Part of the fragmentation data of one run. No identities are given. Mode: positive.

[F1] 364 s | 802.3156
- DOMINANT (> 70 %): 515.2330
- MINOR (10–30 %): 258.1188,794.3217,802.3188
- TRACE (≤ 10 %): 537.2284,545.2190,553.1926

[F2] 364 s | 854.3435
- DOMINANT (> 70 %): 794.3256
- MAJOR (30–70 %): 802.2990
- MINOR (10–30 %): 537.2121,545.2059,553.1959,735.2344,795.3478,810.3041
- TRACE (≤ 10 %): 104.1154,177.9350,280.1061,290.3617,296.0795,348.3941,410.9317,486.1198,544.1989,554.1747,597.1661,657.2070,708.2814,818.2847

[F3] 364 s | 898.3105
- DOMINANT (> 70 %): 802.3268
- MAJOR (30–70 %): 641.1903
- MINOR (10–30 %): 545.2059
- TRACE (≤ 10 %): 537.2415,794.3177,801.3359,854.2951,862.2826

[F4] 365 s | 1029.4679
- DOMINANT (> 70 %): 515.2330,772.3503,1029.4629
- TRACE (≤ 10 %): 802.3188

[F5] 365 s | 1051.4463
- DOMINANT (> 70 %): 1051.4531
- MAJOR (30–70 %): 794.3335

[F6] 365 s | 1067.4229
- DOMINANT (> 70 %): 1051.4531
- MAJOR (30–70 %): 794.3375,1067.4313
- MINOR (10–30 %): 810.3041

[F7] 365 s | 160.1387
- DOMINANT (> 70 %): 55.0563
- MAJOR (30–70 %): 59.0513,60.0829,83.0528,101.0635
- MINOR (10–30 %): 58.0684
- TRACE (≤ 10 %): 43.0204,44.0525

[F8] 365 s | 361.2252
- DOMINANT (> 70 %): 104.1096
- MINOR (10–30 %): 60.0818,86.1003,166.0650,221.0257,265.1106,266.0038,284.0097,343.0943
- TRACE (≤ 10 %): 55.0553,125.0051,178.0267,184.0816,227.9829

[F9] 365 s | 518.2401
- DOMINANT (> 70 %): 104.1096,258.1231,259.1244,260.1252,261.1281
- MINOR (10–30 %): 86.1016,105.1158,106.1167,166.0668,184.0797,227.9829,265.1106,266.0083,284.0097,318.2657,343.0891
- TRACE (≤ 10 %): 43.9527,87.0995,88.0873,107.1165,129.9492,155.0858,159.0611,182.7758,187.9938,218.2328,225.9292,232.0560,235.0694,259.8624,278.9099,280.1012,298.1262,344.3710,361.1228,362.2454

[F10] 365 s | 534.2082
- DOMINANT (> 70 %): 104.1110
- MINOR (10–30 %): 258.1231,277.0916,450.0767
- TRACE (≤ 10 %): 534.2061

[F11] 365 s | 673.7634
- DOMINANT (> 70 %): 296.0768
- MAJOR (30–70 %): 104.1096,280.1012,537.2182
- MINOR (10–30 %): 405.6523,553.1821
- TRACE (≤ 10 %): 160.1459,221.0216,237.0040,258.1231,297.0812,361.2137,417.2544,450.0767,464.1110,538.2285,554.2040

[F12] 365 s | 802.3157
- DOMINANT (> 70 %): 802.3142
- MAJOR (30–70 %): 545.2120,553.1921,794.3328
- MINOR (10–30 %): 296.0817,537.2214
- TRACE (≤ 10 %): 104.1110,280.1082,361.2270,369.2144,427.0517,486.1288,523.2385,538.2186,544.2050,554.1974,559.2277,648.4700,795.3353

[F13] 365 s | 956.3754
- DOMINANT (> 70 %): 956.3745
- MINOR (10–30 %): 802.3142,810.3034
- TRACE (≤ 10 %): 240.9427,253.2065,255.9758,258.1141,280.1035,287.1042,296.0792,297.0788,322.2394,330.9916,350.8271,365.9487,447.1744,448.7807,457.6755,465.5654,486.1194,515.2358,537.2280,545.2054,549.9179,553.1987,554.1974,555.6309,557.0231,642.2614,698.3260,699.2584,707.1704,751.2218,794.3408,796.2828,811.3359

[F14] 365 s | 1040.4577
- DOMINANT (> 70 %): 956.3615,1040.4620
- MAJOR (30–70 %): 783.3361
- MINOR (10–30 %): 378.4256,418.2684,699.2548,751.2256,794.3408,810.2755,859.0330,911.8994,912.4130
- TRACE (≤ 10 %): 168.2089,221.2535,227.0841,233.0612,247.8855,357.8534,361.7935,382.4716,387.9772,389.0159,482.4021,511.9648,515.2390,523.8559,651.5263,654.7803,660.9189,672.9977,687.1884,689.8177,693.6136,702.4916,745.4819,766.4516

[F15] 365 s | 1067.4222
- DOMINANT (> 70 %): 810.3034,1067.4349
- MINOR (10–30 %): 553.1987

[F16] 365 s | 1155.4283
- DOMINANT (> 70 %): 1059.4331
- MAJOR (30–70 %): 802.3022,810.3074,1067.4120
- MINOR (10–30 %): 134.8487,515.2390,683.9980,785.1702,794.3447,898.3105,1052.2407
- TRACE (≤ 10 %): 214.2484,230.9847,233.2693,236.1134,238.1889,260.2408,262.2443,272.0013,274.7245,279.2832,280.2564,281.9860,283.1199,289.1223,294.9076,296.0720,515.9314,524.8470,534.8039,537.1661,538.7861,559.1180,711.7410,717.3008,717.8052

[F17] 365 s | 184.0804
- DOMINANT (> 70 %): 86.0990,125.0082
- MAJOR (30–70 %): 98.9875
- MINOR (10–30 %): 60.0839,71.0798,166.0704
- TRACE (≤ 10 %): 44.0525,45.0392,58.0695,80.9745,83.0042,104.1096,111.0057

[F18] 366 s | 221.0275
- DOMINANT (> 70 %): 86.1003
- MAJOR (30–70 %): 56.9674,70.0656,71.0774,73.0686,98.9917,104.1182,110.0586,113.9958,124.0093,125.0051,142.0229,166.0288,179.8276,184.0568,185.0323,216.7488
- MINOR (10–30 %): 142.8985,143.9150,144.9503,148.0154,149.8367,151.9619,152.0815,153.9869,154.9056,155.2048,156.0306,158.0895,158.8715,158.9990,160.1370,162.1314,166.8556,170.8769,171.8280

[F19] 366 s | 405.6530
- DOMINANT (> 70 %): 104.1110
- MINOR (10–30 %): 277.1010
- TRACE (≤ 10 %): 86.1003,105.1172,258.1254,391.0031

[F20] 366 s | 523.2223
- DOMINANT (> 70 %): 310.1349,523.2192
- MAJOR (30–70 %): 104.1081,464.1413
- MINOR (10–30 %): 240.1058,266.1069,280.1059,369.2171
- TRACE (≤ 10 %): 86.0977,122.0732,258.1186,259.1221

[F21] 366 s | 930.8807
- DOMINANT (> 70 %): 794.3447,810.3034
- MAJOR (30–70 %): 104.1096,310.1324,464.1473,523.2288
- MINOR (10–30 %): 65.0713,105.1100,240.1080,266.1115,280.0988,295.8761,296.0744,330.8152,493.5814,537.2214,553.1855,734.3118,735.3138,795.3591,802.3261,811.3039
- TRACE (≤ 10 %): 191.1187,233.8149,243.0415,248.0736,258.0148,258.1344,265.1312,378.1932,385.2525,386.2628,454.2575,488.7475,490.3769,492.5921

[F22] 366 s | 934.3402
- DOMINANT (> 70 %): 934.3461
- MAJOR (30–70 %): 677.2299
- MINOR (10–30 %): 104.1124,537.2149,794.3408,802.2863
- TRACE (≤ 10 %): 161.9007,178.9354,183.1503,197.0410,269.2547,275.2885,276.2360,276.7712,280.1082,281.9930,312.9901,315.3740,412.3057,447.3646,450.2973,504.6582,512.8874,516.2475,519.0165,519.4680,523.0810,525.9939,553.9824,605.4779,617.7571,645.8958,654.4747,688.2498,688.8214,810.3434

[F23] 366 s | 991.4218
- DOMINANT (> 70 %): 794.3328,991.4200
- MAJOR (30–70 %): 734.3080
- MINOR (10–30 %): 537.2149
- TRACE (≤ 10 %): 795.3551,802.2943

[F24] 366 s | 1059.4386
- DOMINANT (> 70 %): 802.3182
- MAJOR (30–70 %): 794.3250
- MINOR (10–30 %): 104.1124,174.0217,276.1053,478.5483,537.2247,734.3157,795.3669,801.3352,810.2954,991.4155,1041.2419,1051.4476,1052.4459
- TRACE (≤ 10 %): 274.7268,325.7227,326.2860,330.0590,330.3348,334.8868,341.8641,344.7545,344.8850,354.9799,357.2608,361.2350,362.4193,370.2196,373.0644,377.9637,383.1370,387.6727,389.4096,397.7823,818.6137

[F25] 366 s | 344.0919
- DOMINANT (> 70 %): 86.0989
- MAJOR (30–70 %): 267.0083
- MINOR (10–30 %): 98.9860,285.0168,299.0899,327.0857
- TRACE (≤ 10 %): 57.9709,71.0749,87.1007,89.0646,102.0605,102.9469,104.1138,112.1352,116.9556,137.0015,138.0580,139.1516,165.0576,173.0976,177.0266,181.0545,184.9652,195.0239,196.8988,198.0818,223.2646,227.1198,228.9406,238.0151,240.9904,251.0505,255.0073,260.7168,266.1111,279.0598

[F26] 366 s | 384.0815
- DOMINANT (> 70 %): 325.0074
- MINOR (10–30 %): 86.0976
- TRACE (≤ 10 %): 384.0833

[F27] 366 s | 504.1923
- DOMINANT (> 70 %): 104.1095,280.1078
- MAJOR (30–70 %): 221.0255
- MINOR (10–30 %): 86.1002,325.0023,326.6563,450.0851,471.1825
- TRACE (≤ 10 %): 50.0662,53.9544,60.0850,84.9604,105.1171,121.0844,127.1193,142.0880,158.0151,166.8481,172.0287,178.8262,183.9993,196.8653,206.7672,210.1333,229.9113,246.2086,249.1635,260.0116,267.8012,296.0885,330.0841,358.0098,358.7734,361.2212,384.0806,423.3187

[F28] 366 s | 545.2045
- DOMINANT (> 70 %): 104.1080,296.0740,486.1219
- MAJOR (30–70 %): 280.1102,427.0482
- MINOR (10–30 %): 86.0976,537.2240,545.2080
- TRACE (≤ 10 %): 105.1171,221.0234,237.0015,258.1228,281.1060,297.0808,310.1444,361.2185,369.2058

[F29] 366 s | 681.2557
- DOMINANT (> 70 %): 104.1123,280.1008
- MAJOR (30–70 %): 296.0740,427.0482,486.1250,537.2142,567.1881,568.1893,681.2469
- MINOR (10–30 %): 119.8904,180.0819,182.9238,193.9988,202.0774,213.9684,216.1076,221.0317,236.9820,239.1874,244.1796,258.1318,264.2940,270.3370,281.1060,282.0918,284.1491,298.8056,359.6897,424.1287,538.2245,538.5310,545.2145,552.0747,552.3554,553.2013,664.4926

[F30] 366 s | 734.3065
- DOMINANT (> 70 %): 537.2142
- MAJOR (30–70 %): 280.1008,734.3071
- MINOR (10–30 %): 104.1095,477.1867
- TRACE (≤ 10 %): 221.0234,361.2292,545.1916

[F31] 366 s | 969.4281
- DOMINANT (> 70 %): 794.3120,969.4211
- MINOR (10–30 %): 280.1008,537.2142
- TRACE (≤ 10 %): 104.1109,477.1898,712.3101,734.3185,735.2404

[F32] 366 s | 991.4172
- DOMINANT (> 70 %): 794.3358
- MAJOR (30–70 %): 734.3071
- TRACE (≤ 10 %): 104.1109,280.0984,537.2338,969.4168

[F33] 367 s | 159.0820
- DOMINANT (> 70 %): 70.0691
- TRACE (≤ 10 %): 86.0624

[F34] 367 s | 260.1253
- DOMINANT (> 70 %): 104.1109
- MAJOR (30–70 %): 86.0976,127.0084
- MINOR (10–30 %): 60.0828,105.1128,106.1151,125.0033,186.0831
- TRACE (≤ 10 %): 71.0738,87.1033,98.9874,126.0063,166.0702,168.0720,184.0794,185.0837

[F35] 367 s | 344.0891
- DOMINANT (> 70 %): 104.1109
- MAJOR (30–70 %): 98.9860,127.0068,186.0812,266.9968,285.0097,344.0864
- MINOR (10–30 %): 45.0344,52.9966,60.0828,70.0679,71.0749,84.0457,86.0989,105.1113,106.1136,125.0033,126.0094,166.0721,168.0739,174.9999,181.1074,184.0737,198.0897,210.9756,228.9810,299.0802,326.0901
- TRACE (≤ 10 %): 116.0727,131.0809,151.0190,152.0397,153.0621,154.0251,156.8583,169.1414

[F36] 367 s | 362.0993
- DOMINANT (> 70 %): 86.0989
- MAJOR (30–70 %): 166.0684,184.0794,266.1043,267.0014,285.0145,344.0864,362.0952
- MINOR (10–30 %): 71.0749,104.1109,125.0049,179.0255,228.9810
- TRACE (≤ 10 %): 60.0817,122.9940,135.0167,184.9690

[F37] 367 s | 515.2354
- DOMINANT (> 70 %): 258.1205
- MINOR (10–30 %): 104.1095

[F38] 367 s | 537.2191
- DOMINANT (> 70 %): 280.1031
- MINOR (10–30 %): 104.1095
- TRACE (≤ 10 %): 221.0276

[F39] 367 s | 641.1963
- DOMINANT (> 70 %): 280.1008
- MINOR (10–30 %): 104.1109,384.0779,537.2240
- TRACE (≤ 10 %): 221.0255,545.2014

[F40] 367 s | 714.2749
- DOMINANT (> 70 %): 280.1031,457.1520,537.2305
- MAJOR (30–70 %): 384.0833,545.1949
- MINOR (10–30 %): 104.1080,325.0074,456.1309,539.2227,641.1890
- TRACE (≤ 10 %): 161.1467,193.1346,221.0359,258.1228,272.1377,274.9875,288.7039,303.2287,308.0985,314.9794,323.8556,340.0653,363.0291,366.4216,372.9119,388.1262,427.0540,436.0929,455.9988,486.1405,504.2504,511.2839,522.1197,544.2502,551.9658,553.1583

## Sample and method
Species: Homo sapiens
Instrument: ABI Sciex 6600 TripleTOF
Genotype: wild type
Strain: MCF-7
Material: breast cancer cells
Sample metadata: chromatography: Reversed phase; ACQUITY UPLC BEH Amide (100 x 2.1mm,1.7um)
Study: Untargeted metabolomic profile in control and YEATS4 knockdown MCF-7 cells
